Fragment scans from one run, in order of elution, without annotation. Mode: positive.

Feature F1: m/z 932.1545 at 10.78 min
737.5129:6 930.6536:6 932.1566:999

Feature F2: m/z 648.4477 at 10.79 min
226.9572:18 337.1076:421 338.1125:69 628.7674:999 629.1015:957 629.4368:505 629.7720:216 630.1082:65 630.4492:11 645.5139:18 648.4458:294

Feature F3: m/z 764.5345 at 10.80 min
226.9549:7 409.2745:8 438.2890:11 467.3126:11 496.3319:8 525.3541:6 743.7603:6 744.0051:8 744.2601:9 744.8526:16 745.1857:18 745.5180:7 762.0153:6 764.5347:999

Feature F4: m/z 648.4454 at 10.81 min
226.9555:32 337.1070:519 338.1121:51 628.7666:999 628.8925:11 629.1019:905 629.4355:446 629.7705:215 630.1048:50 630.4373:12 645.5089:16 646.5135:11 648.4484:539

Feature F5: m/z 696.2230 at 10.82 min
158.9678:78 216.9267:66 226.9544:93 628.7705:94 629.1039:110 629.4385:85 672.1201:112 672.4559:59 681.6519:85 692.8057:84 693.4736:77 693.5653:69 694.1042:56 696.2242:999

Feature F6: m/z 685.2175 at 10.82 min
226.9518:74 628.7700:299 629.0974:257 629.4403:97 681.6536:113 681.7136:61 681.8517:139 682.0460:61 682.1207:86 682.2536:83 682.4783:107 683.4224:107 683.5479:119 685.2172:999

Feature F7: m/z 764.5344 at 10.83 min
226.9548:8 409.2718:8 438.2971:10 467.3126:12 496.3372:9 496.8344:9 525.3539:6 679.4641:6 743.7542:6 744.0050:7 744.8493:10 745.1868:9 745.5256:8 764.5349:999

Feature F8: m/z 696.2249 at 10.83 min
158.9673:99 216.9280:71 226.9535:114 627.4401:99 628.7672:80 629.0942:55 648.1170:63 648.4516:61 648.7900:75 672.1187:75 672.4517:56 692.8252:74 693.4856:77 696.2245:999

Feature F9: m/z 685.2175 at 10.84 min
628.7592:150 629.1028:196 629.4358:114 670.2555:51 673.0435:57 681.4539:55 681.6556:132 681.8622:111 682.0557:122 682.4723:99 683.4093:83 683.4962:60 683.5347:73 685.2186:999

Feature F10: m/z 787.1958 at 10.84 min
226.9543:59 754.5084:32 754.7600:38 764.2028:870 764.5347:999 764.8695:695 765.2038:414 765.5366:190 765.8726:48 766.2120:44 783.5500:60 783.8788:31 784.5461:30 784.8668:36

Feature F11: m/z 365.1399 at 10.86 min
90.9784:437 105.0356:36 158.9669:252 163.0773:24 226.9541:97 231.0640:19 243.0980:27 363.1931:23 365.1399:999

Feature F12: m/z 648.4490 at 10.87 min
158.9656:6 226.9549:8 337.1092:165 338.1115:21 438.2964:7 447.2993:9 467.3119:6 496.3372:6 563.3804:6 628.7684:166 629.1025:144 629.4374:73 629.7702:26 648.4498:999

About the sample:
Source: Homo sapiens
Instrument: impact
Study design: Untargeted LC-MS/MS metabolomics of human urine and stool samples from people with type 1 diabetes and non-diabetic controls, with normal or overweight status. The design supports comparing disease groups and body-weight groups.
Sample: material: Stool; method: C18 RP-UHPLC, positive mode, Bruker Maxis Impact
Data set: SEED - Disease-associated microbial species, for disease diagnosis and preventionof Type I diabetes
